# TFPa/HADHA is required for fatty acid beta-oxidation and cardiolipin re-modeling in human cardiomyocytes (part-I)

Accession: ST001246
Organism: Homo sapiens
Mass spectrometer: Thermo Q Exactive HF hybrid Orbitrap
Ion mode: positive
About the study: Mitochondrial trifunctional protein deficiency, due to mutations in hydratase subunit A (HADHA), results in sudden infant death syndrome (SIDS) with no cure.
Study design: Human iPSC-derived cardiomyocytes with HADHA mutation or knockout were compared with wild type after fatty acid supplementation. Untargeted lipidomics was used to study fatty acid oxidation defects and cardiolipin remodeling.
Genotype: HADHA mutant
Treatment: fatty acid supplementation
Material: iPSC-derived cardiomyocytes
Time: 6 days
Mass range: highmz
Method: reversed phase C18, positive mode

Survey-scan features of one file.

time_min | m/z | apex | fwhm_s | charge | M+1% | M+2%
4.60 | 1502.5880 | 1.5e5 | 5 | - | - | -
4.60 | 1856.3674 | 1.4e5 | 2 | - | - | -
4.60 | 1481.5901 | 1.4e5 | 5 | - | - | -
4.60 | 1478.5914 | 1.4e5 | 2 | - | - | -
4.60 | 1490.5948 | 1.2e5 | 5 | 1 | 116 | -
4.60 | 1851.8842 | 1.1e5 | 4 | - | - | -
4.60 | 1548.0773 | 9.9e4 | 2 | - | - | -
4.61 | 1809.8917 | 2.7e5 | 4 | 1 | 93 | -
4.61 | 1820.3853 | 2.0e5 | 2 | 1 | 99 | 79
4.61 | 1812.3848 | 1.5e5 | 3 | 2 | 115 | -
4.61 | 1840.8763 | 1.3e5 | 4 | - | - | -
4.61 | 1845.8785 | 1.3e5 | 4 | - | - | -
4.61 | 1834.8779 | 1.2e5 | 3 | 2 | 116 | -
4.61 | 1928.8281 | 1.2e5 | 3 | 1 | 73 | -
4.62 | 1471.6024 | 2.5e5 | 4 | 1 | 111 | 56
4.62 | 1425.1164 | 2.4e5 | 3 | 2 | 170 | -
4.62 | 1460.5977 | 2.1e5 | 4 | 1 | 90 | 94
4.62 | 1662.9783 | 1.7e5 | 3 | - | - | -
4.62 | 1820.8795 | 1.7e5 | 3 | 2 | 118 | -
4.63 | 1442.6081 | 3.7e5 | 4 | 2 | 90 | -
4.63 | 1768.4157 | 3.7e5 | 3 | 2 | 309 | -
4.63 | 1406.9816 | 3.4e5 | 3 | - | - | -
4.63 | 1757.4238 | 2.9e5 | 3 | 2 | 258 | -
4.63 | 1441.6058 | 2.4e5 | 4 | - | - | -
4.63 | 1663.3180 | 2.2e5 | 2 | - | - | -
4.63 | 1803.3890 | 2.1e5 | 3 | 1 | 117 | -
4.63 | 1452.6059 | 2.1e5 | 3 | - | - | -
4.63 | 1663.6450 | 2.1e5 | 3 | - | - | -
4.63 | 1897.1709 | 1.9e5 | 2 | 1 | 68 | -
4.63 | 1798.8927 | 1.8e5 | 2 | 1 | 87 | -
4.63 | 1814.8883 | 1.7e5 | 2 | - | - | -
4.63 | 1438.6005 | 1.6e5 | 2 | 1 | 59 | -
4.63 | 1776.3968 | 1.5e5 | 3 | 2 | 232 | -
4.63 | 1429.4596 | 1.4e5 | 3 | - | - | -
4.63 | 1850.3796 | 1.3e5 | 3 | - | - | -
4.63 | 1803.8972 | 1.3e5 | 3 | 2 | 192 | -
4.63 | 1799.3836 | 1.3e5 | 3 | 2 | 122 | -
4.63 | 1787.8951 | 6.3e4 | 3 | 1 | 168 | -
4.63 | 1868.3685 | 5.5e4 | 3 | - | - | -
4.64 | 1897.5062 | 1.9e5 | 2 | - | - | -
4.64 | 1848.8841 | 1.5e5 | 4 | - | - | -
4.64 | 1792.8951 | 1.4e5 | 3 | 2 | 176 | -
4.65 | 1810.3889 | 2.7e5 | 4 | 1 | 75 | -
4.65 | 1472.1120 | 2.5e5 | 5 | - | - | -
4.65 | 1848.3902 | 2.2e5 | 2 | - | - | -
4.65 | 1468.6097 | 1.8e5 | 4 | - | - | -
4.65 | 1591.1372 | 1.7e5 | 5 | - | - | -
4.65 | 1835.8800 | 1.6e5 | 4 | 2 | 115 | -
4.65 | 1859.8917 | 1.5e5 | 3 | - | - | -
4.65 | 1854.8808 | 1.5e5 | 5 | - | - | -
4.65 | 1872.3910 | 1.3e5 | 3 | - | - | -
4.65 | 1451.5987 | 1.3e5 | 3 | 2 | 175 | -
4.65 | 1819.3855 | 1.3e5 | 4 | 2 | 127 | -
4.65 | 1883.3710 | 1.0e5 | 4 | 1 | 88 | -
4.65 | 1844.8816 | 9.2e4 | 4 | - | - | -
4.65 | 1916.8359 | 9.0e4 | 5 | 1 | 107 | -
4.65 | 1839.3744 | 8.9e4 | 3 | 2 | 115 | -
4.65 | 1883.8811 | 8.7e4 | 4 | - | - | -
4.65 | 1885.8766 | 8.0e4 | 2 | - | - | -
4.65 | 1456.6173 | 3.4e5 | 4 | - | - | -
4.65 | 1870.3915 | 2.6e5 | 2 | - | - | -
4.65 | 1518.1009 | 2.5e5 | 2 | 2 | 157 | -
4.65 | 1498.1287 | 2.5e5 | 4 | - | - | -
4.65 | 1869.8873 | 2.5e5 | 2 | 1 | 69 | 49
4.65 | 1507.6145 | 2.3e5 | 3 | 2 | 263 | -
4.65 | 1494.1304 | 2.0e5 | 2 | - | - | -
4.65 | 1515.5879 | 1.9e5 | 2 | 2 | 120 | -
4.65 | 1488.5995 | 1.9e5 | 2 | 1 | 86 | -
4.65 | 1482.6048 | 1.7e5 | 3 | 1 | 121 | 103
4.65 | 1424.1507 | 1.5e5 | 1 | - | - | -
4.65 | 1520.6128 | 1.4e5 | 4 | 2 | 231 | -
4.65 | 1858.3758 | 1.2e5 | 4 | 2 | 116 | -
4.65 | 1850.8759 | 1.2e5 | 5 | - | - | -
4.65 | 1467.6050 | 1.1e5 | 3 | - | - | -
4.65 | 1934.8276 | 1.0e5 | 3 | - | - | -
4.65 | 1846.3832 | 1.0e5 | 4 | - | - | -
4.65 | 1878.3648 | 9.8e4 | 4 | - | - | -
4.65 | 1544.5884 | 9.8e4 | 3 | 1 | 120 | -
4.65 | 1838.8711 | 9.2e4 | 4 | 1 | 111 | -
4.65 | 1500.5856 | 7.4e4 | 3 | 1 | 100 | -
4.65 | 1898.8606 | 7.0e4 | 5 | 1 | 98 | -
4.66 | 1608.0797 | 3.7e5 | 2 | 1 | 94 | -
4.66 | 1526.1025 | 2.0e5 | 2 | 1 | 85 | 76
4.66 | 1506.1018 | 1.8e5 | 2 | - | - | -
4.66 | 1469.5945 | 1.4e5 | 4 | 2 | 265 | -
4.66 | 1548.5754 | 1.4e5 | 2 | 2 | 161 | -
4.66 | 1522.5858 | 1.4e5 | 3 | 1 | 65 | -
4.66 | 1487.5883 | 1.2e5 | 2 | - | - | -
4.66 | 1493.5897 | 1.1e5 | 4 | 1 | 111 | -
4.66 | 1852.8729 | 1.1e5 | 2 | - | - | -
4.66 | 1861.8801 | 1.0e5 | 2 | - | - | -
4.66 | 1873.8728 | 8.6e4 | 2 | - | - | -
4.66 | 1880.3704 | 6.6e4 | 4 | - | - | -
4.67 | 1522.0889 | 3.9e5 | 3 | - | - | -
4.67 | 1537.0844 | 3.6e5 | 4 | - | - | -
4.67 | 1560.0913 | 3.5e5 | 4 | - | - | -
4.67 | 1612.1147 | 3.1e5 | 6 | 1 | 75 | -
4.67 | 1542.0630 | 2.3e5 | 6 | - | - | -
4.67 | 1548.0913 | 2.0e5 | 6 | 1 | 111 | -
4.67 | 1559.0793 | 2.0e5 | 2 | - | - | -
4.67 | 1576.0564 | 1.9e5 | 4 | 1 | 60 | -
4.67 | 1634.0965 | 1.8e5 | 3 | - | - | -
4.67 | 1603.0734 | 1.6e5 | 5 | - | - | -
4.67 | 1626.0677 | 1.3e5 | 4 | - | - | -
4.67 | 1531.6097 | 1.2e5 | 2 | 1 | 82 | 81
4.67 | 1517.0682 | 1.1e5 | 2 | - | - | -
4.67 | 1559.5766 | 1.0e5 | 3 | - | - | -
4.67 | 1561.5823 | 9.8e4 | 3 | - | - | -
4.67 | 1497.5933 | 9.1e4 | 4 | - | - | -
4.67 | 1876.8707 | 9.0e4 | 6 | 1 | 76 | -
4.67 | 1911.8630 | 8.6e4 | 3 | - | - | -
4.67 | 1896.8750 | 7.9e4 | 2 | - | - | -
4.67 | 1863.8866 | 7.8e4 | 2 | - | - | -
4.67 | 1510.5901 | 7.7e4 | 3 | 1 | 136 | 90
4.67 | 1893.8701 | 7.6e4 | 4 | 1 | 108 | -
4.67 | 1938.8661 | 7.5e4 | 2 | - | - | -
4.67 | 1541.5724 | 7.4e4 | 5 | - | - | -
4.67 | 1526.5783 | 7.1e4 | 3 | - | - | -
4.67 | 1879.8846 | 6.9e4 | 3 | - | - | -
4.67 | 1903.8656 | 6.9e4 | 2 | - | - | -
4.67 | 1921.8572 | 6.5e4 | 2 | - | - | -
4.67 | 1908.8614 | 6.5e4 | 3 | - | - | -
4.67 | 1905.8542 | 6.4e4 | 3 | - | - | -
4.67 | 1958.8352 | 6.1e4 | 4 | - | - | -
4.67 | 1886.8763 | 5.9e4 | 4 | 1 | 113 | -
4.67 | 1939.8423 | 5.7e4 | 2 | - | - | -
4.67 | 1913.8657 | 5.7e4 | 2 | - | - | -
4.67 | 1579.5688 | 5.7e4 | 3 | - | - | -
4.67 | 1942.8424 | 5.4e4 | 3 | - | - | -
4.67 | 1923.8568 | 5.1e4 | 2 | 1 | 117 | -
4.68 | 1669.0225 | 6.0e4 | 2 | 1 | 85 | -
4.68 | 1581.0874 | 5.9e4 | 2 | - | - | -
4.68 | 1573.5758 | 5.7e4 | 3 | - | - | -
4.68 | 1916.8693 | 5.2e4 | 2 | - | - | -
4.68 | 1535.5675 | 4.7e4 | 2 | - | - | -
4.68 | 1599.5650 | 4.2e4 | 4 | 1 | 116 | -
4.68 | 1610.5628 | 4.2e4 | 4 | - | - | -
4.69 | 1520.0955 | 3.5e5 | 4 | - | - | -
4.69 | 1584.0991 | 2.1e5 | 3 | 1 | 94 | -
4.69 | 1568.0753 | 1.9e5 | 4 | - | - | -
4.69 | 1570.0977 | 1.7e5 | 3 | 1 | 89 | -
4.69 | 1295.7825 | 1.6e5 | 3 | 1 | 74 | 30
4.69 | 1611.0245 | 1.4e5 | 2 | 1 | 41 | -
4.69 | 1662.0681 | 1.0e5 | 2 | - | - | -
4.69 | 1695.0244 | 8.9e4 | 3 | - | - | -
4.69 | 1560.5790 | 8.8e4 | 3 | - | - | -
4.69 | 1599.0534 | 6.9e4 | 7 | - | - | -
4.69 | 1562.5770 | 6.4e4 | 2 | 1 | 96 | -
4.69 | 1602.5629 | 5.9e4 | 4 | 1 | 75 | -
4.69 | 1565.5691 | 5.6e4 | 2 | - | - | -
4.69 | 1606.5496 | 5.3e4 | 2 | - | - | -
4.69 | 1962.8543 | 5.3e4 | 4 | - | - | -
4.69 | 1480.0738 | 5.2e4 | 2 | - | - | -
4.69 | 1910.8734 | 4.9e4 | 2 | - | - | -
4.69 | 1988.8329 | 4.8e4 | 4 | 1 | 107 | 97
4.69 | 1492.0284 | 2.2e5 | 2 | 1 | 104 | -
4.69 | 1487.0622 | 1.9e5 | 2 | - | - | -
4.69 | 1551.0510 | 1.0e5 | 4 | 1 | 116 | -
4.69 | 1525.0455 | 9.8e4 | 2 | - | - | -
4.69 | 1632.0528 | 8.5e4 | 4 | - | - | -
4.69 | 1586.5686 | 4.6e4 | 3 | - | - | -
4.70 | 1510.0746 | 3.0e5 | 2 | 1 | 96 | -
4.70 | 1589.1317 | 2.5e5 | 4 | 1 | 108 | -
4.70 | 1529.0754 | 1.7e5 | 4 | 1 | 89 | -
4.70 | 1614.1493 | 1.6e5 | 3 | - | - | -
4.70 | 1503.0598 | 1.2e5 | 3 | 1 | 88 | 62
4.70 | 1687.0819 | 1.2e5 | 4 | 1 | 88 | 73
4.70 | 1518.0641 | 1.2e5 | 3 | 1 | 62 | -
4.70 | 1579.0867 | 1.1e5 | 3 | - | - | -
4.70 | 1589.0408 | 1.0e5 | 4 | 1 | 131 | 89
4.70 | 1642.0834 | 8.2e4 | 3 | - | - | -
4.70 | 1572.5749 | 7.1e4 | 3 | - | - | -
4.70 | 1573.1260 | 6.8e4 | 3 | - | - | -
4.70 | 1592.1450 | 6.4e4 | 2 | - | - | -
4.70 | 1558.1147 | 6.0e4 | 3 | - | - | -
4.70 | 1666.5437 | 5.9e4 | 4 | - | - | -
4.70 | 1636.5795 | 5.9e4 | 3 | - | - | -
4.70 | 1475.0787 | 5.8e4 | 2 | - | - | -
4.70 | 1473.5731 | 5.6e4 | 2 | - | - | -
4.70 | 1642.5427 | 5.4e4 | 3 | - | - | -
4.70 | 1635.5557 | 5.4e4 | 3 | - | - | -
4.70 | 1574.5721 | 5.3e4 | 4 | 2 | 273 | -
4.70 | 1584.5724 | 4.8e4 | 2 | - | - | -
4.70 | 1537.5717 | 4.8e4 | 3 | - | - | -
4.70 | 1588.5727 | 4.2e4 | 3 | - | - | -
4.70 | 1992.8380 | 3.7e4 | 3 | - | - | -
4.71 | 1665.0902 | 1.9e5 | 3 | 1 | 87 | 57
4.71 | 1693.1343 | 1.4e5 | 2 | 1 | 84 | -
4.71 | 1663.0795 | 1.3e5 | 4 | - | - | -
4.71 | 1273.8009 | 9.9e4 | 4 | 1 | 90 | -
4.71 | 1715.1143 | 8.4e4 | 3 | 1 | 74 | -
4.71 | 1640.5592 | 5.4e4 | 3 | - | - | -
4.71 | 1524.5853 | 5.2e4 | 4 | - | - | -
4.71 | 1233.7871 | 5.2e4 | 4 | 1 | 90 | -
4.71 | 1450.0890 | 4.5e4 | 4 | 1 | 128 | -
4.71 | 1445.0823 | 3.9e4 | 2 | - | - | -
4.71 | 1995.8356 | 3.7e4 | 2 | - | - | -
4.71 | 1643.1159 | 2.4e5 | 3 | 1 | 89 | 55
4.71 | 1800.1378 | 1.7e5 | 3 | 1 | 83 | 45
4.71 | 1669.1302 | 1.6e5 | 2 | - | - | -
